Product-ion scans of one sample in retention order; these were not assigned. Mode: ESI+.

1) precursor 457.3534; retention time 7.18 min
strong (>30%): 457.349
medium (5-30%): 105.068 147.119 149.132 149.876 203.189 220.176 226.215 285.244 305.246 307.182 341.249 375.023 375.227 382.148 388.288 390.920 399.183 401.142 401.716 416.196 416.232 454.458 455.269 455.307 455.330 455.401 455.458

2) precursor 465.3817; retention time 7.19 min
strong (>30%): 157.084 177.114 209.046 223.071 236.155 239.155 256.245 265.019 283.164 283.194 284.177 295.126 295.691 320.972 339.201 350.987 372.799 377.200 381.028 385.227 390.023 405.991 413.314 416.212 426.149 436.299 454.679 463.321

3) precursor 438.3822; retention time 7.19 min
strong (>30%): 421.352
medium (5-30%): 134.999 139.078 149.993 151.097 195.140 203.183 211.062 239.143 240.147 264.964 270.120 271.253 272.037 275.201 302.270 303.205 315.936 342.651 375.239 377.320 378.325 380.337 422.356 422.889 423.348 434.306 436.307

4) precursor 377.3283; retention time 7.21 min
strong (>30%): 127.155 177.119 195.126 296.084 334.220 347.713 375.139 377.327
medium (5-30%): 133.090 135.089 192.221 228.243 239.054 311.207 311.252 312.986 317.207 319.846 323.129 331.203 333.311 347.216 357.271 357.376 360.683 375.090 375.177 375.281

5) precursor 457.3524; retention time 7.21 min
strong (>30%): 457.348
medium (5-30%): 101.044 121.065 140.993 203.053 233.070 250.253 273.180 282.281 310.295 341.948 386.658 392.219 396.060 413.257 437.297 454.383 454.461 454.501 455.286 455.426
weak (<5%): 323.992 352.360 381.300 404.281 455.343 455.468 455.503

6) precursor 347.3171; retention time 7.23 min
strong (>30%): 89.061 131.087 132.981 134.094 140.117 151.098 233.003 233.088 264.116 275.290 287.076 289.269 303.119 333.300 345.084 345.238
medium (5-30%): 262.879 292.939

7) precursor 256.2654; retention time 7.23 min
strong (>30%): 256.263
medium (5-30%): 88.023 161.046 163.149 190.001 191.981 195.118 220.123 231.878 235.135 239.220
weak (<5%): 220.191

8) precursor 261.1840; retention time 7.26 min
strong (>30%): 147.078 151.012 204.975 241.871 259.081 259.140
medium (5-30%): 259.242

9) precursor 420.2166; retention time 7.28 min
strong (>30%): 420.213
medium (5-30%): 118.097 128.988 141.914 161.145 172.016 197.083 242.984 251.126 266.820 273.247 292.960 298.057 314.177 315.318 318.208 333.181 337.269 339.293 359.219 361.198 365.180 400.425 401.286 405.294 408.265 417.265 418.337

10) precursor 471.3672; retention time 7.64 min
strong (>30%): 471.366
medium (5-30%): 137.100 143.106 166.093 192.994 283.272 367.290 369.888 373.222 431.680 451.261 468.289 468.438 469.323 469.368 469.395
weak (<5%): 94.055 244.214 265.100 323.223 340.221 354.350 355.836 429.236 468.528 469.282 469.295 469.378

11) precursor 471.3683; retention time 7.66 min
strong (>30%): 471.365
medium (5-30%): 119.093 127.155 135.002 195.140 225.085 235.919 257.135 265.045 321.008 347.098 358.890 359.283 361.164 368.210 385.282 395.098 397.285 413.274 433.382 437.784 440.495 468.257 469.281 469.375
weak (<5%): 180.010 410.919 469.409

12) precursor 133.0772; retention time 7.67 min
strong (>30%): 133.076
medium (5-30%): 104.047 117.054
weak (<5%): 77.885 103.955 107.079 107.857 117.039 117.997 118.049 127.162

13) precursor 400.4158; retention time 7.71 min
strong (>30%): 400.415
medium (5-30%): 95.087 169.872 199.057 205.017 219.949 227.072 237.150 261.130 277.132 311.290 311.362 352.368 352.400 353.119 358.231 364.401 364.906 379.271 380.379 381.052 381.297 382.406 398.258 398.306 398.389
weak (<5%): 249.137 383.404

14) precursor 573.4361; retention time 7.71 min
strong (>30%): 573.435
medium (5-30%): 184.887 205.006 225.217 265.146 311.291 323.090 329.178 340.199 342.048 366.158 387.242 424.290 429.212 479.242 496.309 502.335 509.986 522.375 554.461 557.385 571.322 571.445 571.664
weak (<5%): 250.225 299.192 331.236 565.599

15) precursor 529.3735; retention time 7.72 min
strong (>30%): 90.917 137.109 183.135 198.205 225.154 336.261 495.303 512.290 529.370
medium (5-30%): 96.134 121.041 181.992 196.137 228.935 256.226 271.778 273.141 287.201 327.224 338.234 354.785 371.256 388.249 395.300 408.844 522.839 526.527 527.427

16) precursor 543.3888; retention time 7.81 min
strong (>30%): 543.384
medium (5-30%): 111.115 133.086 160.123 177.067 191.116 197.815 209.009 211.126 243.179 253.053 287.154 333.193 349.746 371.263 374.264 387.247 405.078 406.762 436.827 458.950 468.067 540.269 540.346 540.450 541.241 541.292 541.449

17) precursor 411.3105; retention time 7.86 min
strong (>30%): 411.309
medium (5-30%): 167.195 196.991 226.958 271.171 295.192 296.914 320.933 321.169 349.229 367.851 367.950 376.389 394.404 395.407 400.708 402.658 408.896 409.212 409.306
weak (<5%): 170.825 276.348 294.870 353.258 377.166 409.399

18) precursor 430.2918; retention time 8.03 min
strong (>30%): 311.293 430.288
medium (5-30%): 145.005 157.095 174.108 239.085 263.024 293.308 296.010 306.831 321.123 339.224 387.207 387.274 387.775 388.356 388.779 399.037 408.269 410.383 411.375 427.305 427.336 427.712 427.786 427.844 428.300 428.347

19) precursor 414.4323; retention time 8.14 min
strong (>30%): 414.430
medium (5-30%): 379.399 396.418 397.428 398.425
weak (<5%): 102.941 111.122 123.114 134.062 145.106 192.149 254.785 258.189 270.094 273.056 286.951 298.078 352.386 357.015 366.417 367.409 370.171 373.195 379.430 387.097 393.301 411.358 412.308

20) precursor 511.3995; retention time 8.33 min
strong (>30%): 511.393
medium (5-30%): 133.084 142.077 150.990 191.108 203.192 228.171 232.135 233.107 244.793 247.018 273.922 296.332 305.174 327.189 339.246 350.831 366.387 373.276 393.226 409.311 413.295 443.315 455.318 475.269 508.588 509.596 509.664

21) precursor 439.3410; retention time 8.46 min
strong (>30%): 439.339
medium (5-30%): 437.240
weak (<5%): 82.085 95.087 129.072 139.146 206.139 222.275 229.194 242.274 275.217 279.233 292.262 309.983 312.983 323.975 352.159 377.212 383.313 391.992 395.878 400.334 401.274 401.816 407.316 423.381 437.292 437.319

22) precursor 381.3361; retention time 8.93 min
strong (>30%): 381.334
medium (5-30%): 125.096 128.954 134.902 135.003 215.057 226.197 272.001 311.211 312.198 315.009 337.057 339.322 350.014 363.330
weak (<5%): 185.129 340.228 343.872 345.058

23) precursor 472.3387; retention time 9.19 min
strong (>30%): 199.200 290.157 344.030 365.411 382.411 402.069 407.092 428.011 451.946 453.118 457.535 469.547 469.952 469.991 470.508
medium (5-30%): 99.015 271.066 331.179 364.438 465.703 469.478

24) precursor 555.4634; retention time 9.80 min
strong (>30%): 555.460
medium (5-30%): 226.835 260.108 270.975 283.268 307.245 309.990 360.094 416.899 420.899 469.201 511.398 552.385 552.889 553.403
weak (<5%): 137.009 226.946 255.242 282.000 343.931 449.412 522.357 525.427 530.365 552.270 553.319 553.450 553.883

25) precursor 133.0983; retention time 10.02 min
strong (>30%): 98.061 103.959 113.024 117.048 131.062

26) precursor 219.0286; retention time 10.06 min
strong (>30%): 217.107
medium (5-30%): 88.933 143.993 147.992 148.860 150.011 150.973 151.012 197.989
weak (<5%): 182.954

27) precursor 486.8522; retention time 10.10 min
strong (>30%): 220.073 247.024 285.867 325.865 395.977 475.871 483.845 484.371 485.300 485.346 486.858
medium (5-30%): 135.981 150.016 180.077 262.985 286.837 332.219 332.708 338.033 352.054 354.789 356.087 363.903 398.893 417.891 452.006 453.844 483.355

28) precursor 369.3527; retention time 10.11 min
strong (>30%): 369.354
medium (5-30%): 105.068 107.087 111.137 116.981 117.071 121.109 135.120 147.118 159.125 161.129 177.024 177.067 189.165 202.176 215.180 216.176 219.215 230.204 238.159 257.323 258.224 279.030 279.999 287.272 299.023 308.922 311.927

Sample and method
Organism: Homo sapiens
Mass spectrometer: maXis
Sample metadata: clinical group: healthy; method: electrospray ionization (positive), C18 reverse phase, maXis Impact; extract: ethanol-water (1:1); material: skin swab
Project: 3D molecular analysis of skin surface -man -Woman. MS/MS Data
